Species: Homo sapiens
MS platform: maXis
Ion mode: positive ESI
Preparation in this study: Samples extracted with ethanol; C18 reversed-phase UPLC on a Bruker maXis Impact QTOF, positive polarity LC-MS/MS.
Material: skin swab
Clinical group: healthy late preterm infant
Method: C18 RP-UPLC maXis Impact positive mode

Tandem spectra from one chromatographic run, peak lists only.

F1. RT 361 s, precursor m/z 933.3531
469.055, 8
619.234, 100
620.237, 34
621.236, 11
637.245, 11

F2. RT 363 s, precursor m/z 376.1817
105.035, 18
149.062, 100
150.065, 12

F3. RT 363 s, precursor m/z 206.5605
77.038, 5
95.047, 16
105.036, 100
106.040, 9
150.987, 13
160.996, 13
168.997, 8
179.004, 40
197.016, 69
198.019, 6

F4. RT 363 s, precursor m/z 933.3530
469.055, 9
619.233, 100
620.237, 33
621.235, 11
637.243, 11
638.247, 4
669.340, 5

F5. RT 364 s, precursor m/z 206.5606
56.965, 6
77.040, 8
95.051, 22
105.035, 100
106.046, 9
117.003, 6
150.985, 20
160.993, 14
179.006, 50
197.015, 83
198.016, 5

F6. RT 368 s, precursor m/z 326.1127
105.035, 63
149.062, 100
150.068, 5
199.049, 14
201.048, 5
225.067, 8
303.077, 4

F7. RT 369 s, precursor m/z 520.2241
105.035, 10
149.062, 100
150.065, 12
193.089, 8
337.134, 5

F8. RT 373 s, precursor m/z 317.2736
105.034, 30
149.062, 100
150.065, 10

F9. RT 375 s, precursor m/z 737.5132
149.061, 2
337.109, 2
421.171, 1
423.204, 1
445.220, 2
674.314, 2
734.324, 4
735.434, 2
737.510, 100

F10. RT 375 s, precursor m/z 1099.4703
358.234, 1
443.249, 1
477.272, 1
504.290, 1
537.295, 1
563.309, 2
598.311, 1
623.322, 2
624.326, 1
799.363, 1
919.395, 2
979.430, 6
980.429, 2
1039.450, 16
1040.454, 7
1041.443, 2
1042.468, 2
1097.445, 1
1099.469, 100

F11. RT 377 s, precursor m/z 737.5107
337.111, 5
365.140, 4
421.186, 3
423.247, 3
614.287, 3
734.333, 6
735.441, 4
735.492, 3
737.510, 100

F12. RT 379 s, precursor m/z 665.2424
337.109, 75
338.113, 15
351.125, 100
352.128, 21

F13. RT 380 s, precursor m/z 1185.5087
195.116, 2
563.312, 1
649.360, 2
709.367, 2
1005.445, 1
1065.463, 3
1066.461, 1
1067.462, 1
1125.489, 13
1126.411, 1
1126.487, 7
1127.488, 3
1185.506, 100

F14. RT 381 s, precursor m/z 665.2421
337.109, 81
338.112, 15
351.125, 100
352.128, 20

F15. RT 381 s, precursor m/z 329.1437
105.035, 22
119.051, 37
149.061, 100
150.064, 5
163.077, 58
164.079, 5

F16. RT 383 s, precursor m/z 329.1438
105.034, 26
119.051, 22
149.061, 100
150.064, 7
163.078, 33
164.080, 6

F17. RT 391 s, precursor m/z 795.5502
133.090, 1
792.959, 1
793.477, 2
795.549, 100

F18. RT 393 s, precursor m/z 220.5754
77.039, 8
95.050, 12
105.004, 4
105.035, 58
106.039, 7
117.000, 5
148.991, 5
149.990, 8
150.984, 25
151.986, 5
160.992, 12
168.996, 12
179.004, 32
180.005, 4
197.015, 53
215.026, 100
216.029, 9

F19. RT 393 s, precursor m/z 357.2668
105.034, 77
106.039, 4
163.077, 100
164.080, 4
357.265, 64

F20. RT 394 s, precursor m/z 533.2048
105.034, 77
106.037, 6
149.060, 12
163.077, 64
164.080, 7
179.004, 4
197.014, 7
215.025, 12
359.083, 7
362.131, 85
363.134, 11
399.114, 10
503.141, 100
504.146, 32
505.147, 6
521.152, 13

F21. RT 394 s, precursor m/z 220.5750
95.049, 20
105.035, 59
106.044, 4
150.985, 31
160.994, 12
168.994, 9
169.999, 4
179.002, 27
197.014, 43
209.032, 4
215.025, 100
216.030, 12

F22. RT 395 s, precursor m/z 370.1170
95.050, 7
105.033, 100
106.036, 10
153.991, 5
156.990, 4
163.077, 38
164.080, 6
168.997, 4
181.017, 4
191.005, 7
209.027, 8
210.991, 6
212.987, 6
235.013, 4
253.016, 13
255.002, 4
263.000, 6
265.017, 6
367.153, 5

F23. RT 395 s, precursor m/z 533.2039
105.034, 89
149.061, 11
163.077, 72
164.082, 10
197.015, 11
215.026, 16
319.057, 4
359.086, 6
362.129, 100
363.133, 12
399.118, 12
503.141, 90
504.145, 35
505.149, 6
521.149, 8
522.151, 4
531.369, 4

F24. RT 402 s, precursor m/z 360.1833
105.034, 91
106.037, 6
163.076, 100
164.079, 9
197.014, 8
215.024, 11

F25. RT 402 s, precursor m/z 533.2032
105.034, 62
106.037, 5
163.076, 76
164.080, 9
197.013, 7
215.025, 11
301.111, 29
359.082, 5
362.130, 100
363.133, 12
381.103, 11
399.114, 40
400.118, 9
503.140, 87
504.144, 26
505.146, 6
521.150, 33
522.154, 9

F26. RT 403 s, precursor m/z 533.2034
105.034, 90
106.037, 7
149.061, 5
163.076, 100
164.080, 12
179.003, 6
197.014, 10
215.025, 15
240.092, 5
295.088, 4
301.111, 32
341.073, 5
359.083, 5
362.130, 94
363.132, 12
381.103, 16
399.114, 61
400.117, 15
503.140, 95
504.144, 30
505.146, 6
521.151, 35
522.153, 11

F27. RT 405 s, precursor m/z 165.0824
77.038, 18
95.049, 29
105.035, 100
106.039, 12

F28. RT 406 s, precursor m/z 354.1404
105.034, 100
106.037, 9
149.065, 8
163.076, 35
199.047, 8
304.078, 7

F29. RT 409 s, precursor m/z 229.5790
77.040, 5
95.049, 6
105.034, 69
106.036, 7
160.991, 12
179.003, 31
197.013, 70
198.018, 6
215.024, 100
216.028, 10

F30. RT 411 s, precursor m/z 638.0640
89.059, 40
102.068, 16
121.064, 31
124.082, 21
133.087, 100
144.078, 33
146.093, 9
147.078, 12
165.091, 17
166.091, 28
177.112, 52
188.105, 15
221.140, 12
247.208, 51
248.210, 10
291.232, 27
337.204, 15
363.179, 10
365.140, 15
407.206, 23
408.210, 10
451.235, 30
452.233, 12
495.258, 23
496.260, 9
539.283, 11
636.387, 12
